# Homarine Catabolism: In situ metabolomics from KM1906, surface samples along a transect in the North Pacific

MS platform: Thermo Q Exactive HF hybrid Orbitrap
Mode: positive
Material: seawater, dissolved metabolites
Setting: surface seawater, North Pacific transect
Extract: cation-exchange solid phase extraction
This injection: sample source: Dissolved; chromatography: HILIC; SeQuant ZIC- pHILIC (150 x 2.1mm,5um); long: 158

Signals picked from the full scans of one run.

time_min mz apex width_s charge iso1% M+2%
19.39 101.079 2.0e4 44 - - -
19.41 170.154 1.8e4 136 - - -
19.41 218.895 1.8e4 55 - - -
19.41 215.164 1.7e4 33 - - -
19.50 239.932 1.6e4 19 - - -
19.52 322.867 1.8e4 49 - - -
19.52 185.154 1.6e4 44 - - -
19.55 346.982 1.7e4 26 - - -
19.56 318.900 1.9e4 28 - - -
19.58 303.903 1.6e4 20 - - -
19.63 93.070 1.8e4 117 - - -
19.64 230.085 8.5e4 4 - - -
19.64 156.991 6.7e4 4 - - -
19.64 436.342 2.5e4 4 - - -
19.64 100.051 2.1e4 71 - - -
19.64 240.142 1.9e4 85 - - -
19.64 153.127 1.8e4 18 - - -
19.64 312.041 1.7e4 18 - - -
19.64 105.070 1.6e4 5 - - -
19.64 229.199 1.6e4 8 - - -
19.67 473.897 2.0e4 54 - - -
19.67 340.268 1.7e4 40 - - -
19.69 398.913 2.3e4 48 - - -
19.69 230.140 2.0e4 44 - - -
19.69 198.944 1.7e4 32 - - -
19.71 469.939 3.5e4 136 - - -
19.71 195.122 2.0e4 29 - - -
19.71 502.881 1.9e4 94 - - -
19.71 379.901 1.8e4 19 - - -
19.71 239.932 1.8e4 25 - - -
19.74 156.077 1.7e4 46 - - -
19.75 227.266 1.9e4 36 - - -
19.75 316.188 1.8e4 33 - - -
19.75 151.097 1.8e4 104 - - -
19.75 384.403 1.6e4 11 - - -
19.75 186.149 1.6e4 74 - - -
19.77 496.872 1.6e4 9 - - -
19.78 112.062 1.3e5 14 - - -
19.78 85.051 3.3e4 22 - - -
19.78 184.920 2.1e4 95 - - -
19.78 159.022 1.8e4 21 - - -
19.78 358.919 1.7e4 28 - - -
19.80 60.058 1.8e4 32 - - -
19.80 71.050 1.8e4 95 - - -
19.80 137.057 1.8e4 16 - - -
19.80 86.097 1.6e4 43 - - -
19.81 77.039 5.1e4 23 - - -
19.81 213.077 2.2e4 18 - - -
19.81 380.858 1.9e4 23 - - -
19.81 135.067 1.7e4 28 - - -
19.83 207.018 2.0e4 47 - - -
19.83 334.090 1.9e4 49 - - -
19.83 159.149 1.6e4 10 - - -
19.83 107.061 1.6e4 9 - - -
19.83 362.928 1.6e4 28 - - -
19.84 144.081 1.8e4 20 - - -
19.84 552.871 1.8e4 65 - - -
19.84 311.945 1.7e4 18 - - -
19.84 323.910 1.6e4 35 - - -
19.86 86.061 1.0e5 39 - - -
19.86 157.122 1.6e4 34 - - -
19.88 299.943 1.6e4 15 - - -
19.89 169.086 1.9e4 38 - - -
19.89 353.906 1.7e4 28 - - -
19.89 158.118 1.6e4 82 - - -
19.91 392.961 1.7e4 6 - - -
19.91 108.056 1.6e4 21 - - -
19.92 148.112 2.1e4 34 - - -
19.92 84.045 1.8e4 73 - - -
19.92 325.897 1.6e4 10 - - -
19.95 109.076 1.6e4 52 - - -
19.97 208.935 4.0e4 116 - - -
19.97 275.928 3.4e4 146 - - -
19.97 179.010 1.8e4 7 - - -
19.97 166.065 1.8e4 54 - - -
19.97 274.937 1.8e4 20 - - -
19.97 265.177 1.8e4 60 - - -
19.97 289.248 1.6e4 14 - - -
19.98 186.149 2.1e4 49 - - -
19.98 210.930 2.0e4 113 - - -
19.98 127.112 2.0e4 28 - - -
19.98 185.154 1.7e4 16 - - -
20.02 398.913 1.9e4 41 - - -
20.02 153.127 1.6e4 7 - - -
20.03 475.894 2.0e4 96 - - -
20.03 420.332 1.8e4 16 - - -
20.03 100.025 1.6e4 18 - - -
20.05 274.274 2.1e4 41 - - -
20.06 358.877 1.6e4 57 - - -
20.12 178.986 2.6e4 31 - - -
20.12 179.064 1.6e4 37 - - -
20.14 139.988 3.1e4 74 - - -
20.14 193.002 2.9e4 23 - - -
20.14 170.154 1.6e4 36 - - -
20.14 252.144 1.6e4 11 - - -
20.16 138.091 1.6e4 14 - - -
20.17 182.027 1.7e4 44 - - -
20.17 424.264 1.6e4 12 - - -
20.19 143.011 1.9e4 29 - - -
20.20 77.039 5.0e4 35 - - -
20.22 353.905 1.7e4 20 - - -
20.23 506.853 2.1e4 56 - - -
20.25 456.883 1.9e4 94 - - -
20.26 440.906 1.6e4 63 - - -
20.28 340.268 1.6e4 12 - - -
20.30 200.968 2.3e4 75 - - -
20.30 255.116 1.8e4 10 - - -
20.36 182.165 2.0e4 49 - - -
20.36 211.062 1.9e4 27 - - -
20.36 73.065 1.9e4 124 - - -
20.36 215.164 1.8e4 22 - - -
20.36 299.943 1.7e4 7 - - -
20.37 276.921 1.6e4 29 - - -
20.39 115.076 2.3e4 96 - - -
20.39 164.971 1.8e4 153 - - -
20.39 373.947 1.7e4 13 - - -
20.39 322.867 1.6e4 23 - - -
20.40 304.900 3.4e4 45 - - -
20.40 176.962 1.9e4 146 - - -
20.40 121.101 1.6e4 14 - - -
20.42 280.911 1.7e4 16 - - -
20.44 153.127 1.6e4 37 - - -
20.45 392.960 1.8e4 74 - - -
20.45 179.010 1.7e4 29 - - -
20.47 362.929 1.8e4 23 - - -
20.47 125.090 1.6e4 34 - - -
20.50 335.978 2.3e4 89 - - -
20.50 420.332 2.2e4 10 - - -
20.55 421.873 1.6e4 40 - - -
20.56 72.045 1.8e4 140 - - -
20.58 404.859 1.8e4 31 - - -
20.59 261.143 2.0e4 128 - - -
20.61 97.051 2.9e4 18 - - -
20.61 108.045 2.4e4 10 - - -
20.61 232.114 2.3e4 50 - - -
20.61 182.027 2.1e4 16 - - -
20.61 213.077 2.1e4 58 - - -
20.62 77.039 5.3e4 21 - - -
20.62 96.056 5.1e4 23 - - -
20.62 85.052 4.8e4 11 - - -
20.62 355.368 1.9e4 89 - - -
20.62 228.105 1.9e4 100 - - -
20.62 148.112 1.8e4 27 - - -
20.64 166.050 1.6e4 33 - - -
20.65 69.045 3.2e4 21 - - -
20.65 70.041 2.6e4 20 - - -
20.65 289.248 1.7e4 6 - - -
20.65 128.082 1.7e4 79 - - -
20.67 136.950 6.8e4 151 - - -
20.67 312.041 1.7e4 42 - - -
20.68 462.147 1.8e4 39 - - -
20.68 81.070 1.7e4 29 - - -
20.68 249.185 1.7e4 35 - - -
20.70 91.030 1.7e4 17 - - -
20.70 100.025 1.7e4 96 - - -
20.72 86.097 1.9e4 34 - - -
20.72 233.122 1.6e4 39 - - -
20.73 73.065 2.3e4 34 - - -
20.73 157.086 1.7e4 19 - - -
20.75 358.919 1.7e4 27 - - -
20.76 399.028 2.0e4 15 - - -
20.79 136.076 2.2e4 66 - - -
20.79 380.858 2.1e4 6 - - -
20.79 323.910 1.8e4 13 - - -
20.79 379.901 1.7e4 10 - - -
20.81 340.882 2.1e4 62 - - -
20.81 294.973 2.1e4 21 - - -
20.81 89.060 1.7e4 113 - - -
20.81 146.926 1.7e4 14 - - -
20.81 221.017 1.6e4 20 - - -
20.81 316.954 1.6e4 15 - - -
20.82 109.076 1.8e4 53 - - -
20.82 230.140 1.7e4 29 - - -
20.82 239.932 1.7e4 49 - - -
20.84 137.057 2.5e4 10 - - -
20.87 240.142 1.8e4 56 - - -
20.90 374.856 1.8e4 21 - - -
20.90 138.091 1.6e4 9 - - -
20.90 120.072 1.6e4 5 - - -
20.92 230.085 9.7e4 4 - - -
20.92 309.041 6.5e4 5 - - -
20.92 336.326 3.6e4 10 - - -
20.92 117.066 2.5e4 33 - - -
20.92 104.107 2.0e4 49 - - -
20.92 209.154 1.8e4 104 - - -
20.92 138.055 1.6e4 6 - - -
20.92 210.196 1.6e4 11 - - -
20.93 141.139 1.6e4 86 - - -
20.95 74.061 9.6e4 350 - - -
20.95 480.858 1.9e4 14 - - -
20.95 170.154 1.9e4 28 - - -
20.95 198.950 1.6e4 40 - - -
20.96 77.039 5.0e4 25 - - -
20.96 111.081 2.8e4 40 - - -
20.96 172.116 1.8e4 64 - - -
20.96 258.916 1.6e4 12 - - -
20.96 193.002 1.6e4 22 - - -
20.98 249.185 1.9e4 25 - - -
20.98 421.873 1.8e4 22 - - -
20.98 325.897 1.7e4 14 - - -
20.98 537.166 1.6e4 8 - - -
20.99 404.859 1.7e4 11 - - -
21.01 84.057 2.9e4 7 - - -
21.01 198.149 2.0e4 64 - - -
21.01 265.177 1.8e4 54 - - -
21.01 323.910 1.6e4 11 - - -
21.01 300.977 1.6e4 19 - - -
21.04 168.123 1.6e4 5 - - -
21.09 183.975 1.5e4 9 - - -
21.15 420.332 2.0e4 59 - - -
21.15 414.836 1.8e4 30 - - -
21.17 222.966 1.7e4 20 - - -
21.18 502.881 2.1e4 97 - - -
21.20 124.041 2.6e4 15 - - -
21.20 159.022 1.8e4 10 - - -
21.20 97.051 1.6e4 25 - - -
21.20 238.898 1.6e4 20 - - -
21.21 181.939 2.8e4 22 - - -
21.21 137.057 1.7e4 20 - - -
21.21 462.147 1.7e4 19 - - -
21.21 108.045 1.6e4 26 - - -
21.21 107.061 1.6e4 13 - - -
21.23 108.081 1.8e4 103 - - -
21.23 211.062 1.8e4 68 - - -
21.23 234.116 1.8e4 29 - - -
21.23 202.144 1.7e4 45 - - -
21.24 280.911 1.6e4 20 - - -
21.26 123.081 1.6e4 29 - - -
21.26 226.904 1.6e4 21 - - -
21.27 113.046 1.6e4 8 - - -
21.29 70.041 1.9e4 39 - - -
21.29 340.268 1.6e4 9 - - -
21.32 336.859 2.1e4 34 - - -
21.32 274.274 1.9e4 10 - - -
21.32 214.905 1.8e4 72 - - -
21.35 227.260 2.1e4 47 - - -
21.37 122.060 1.8e4 41 - - -
21.40 475.893 1.9e4 19 - - -
21.40 130.933 1.6e4 36 - - -
21.40 209.153 1.6e4 12 - - -
21.41 151.097 1.6e4 33 - - -
21.43 158.118 1.7e4 35 - - -
21.45 352.910 1.8e4 10 - - -
21.45 375.887 1.7e4 17 - - -
21.45 179.010 1.6e4 31 - - -
21.45 353.906 1.6e4 8 - - -
21.46 233.967 1.8e4 29 - - -
21.48 496.872 2.3e4 18 - - -
21.48 148.112 1.7e4 7 - - -
21.49 91.030 1.7e4 41 - - -
21.49 198.906 1.6e4 16 - - -
21.51 111.039 1.9e4 9 - - -
21.54 121.101 1.7e4 41 - - -
21.55 150.091 1.6e4 15 - - -
21.57 227.259 1.7e4 24 - - -
21.60 280.984 1.6e4 6 - - -
21.60 93.045 1.5e4 36 - - -
21.62 156.077 1.5e4 7 - - -
21.68 462.147 1.6e4 18 - - -
21.71 166.050 1.6e4 12 - - -
21.73 151.097 2.0e4 17 - - -
21.73 343.896 1.7e4 30 - - -
21.73 314.147 1.6e4 6 - - -
21.73 136.076 1.6e4 13 - - -
21.74 404.859 1.8e4 22 - - -
21.74 213.077 1.5e4 22 - - -
21.87 148.112 1.7e4 14 - - -
21.88 303.903 1.8e4 32 - - -
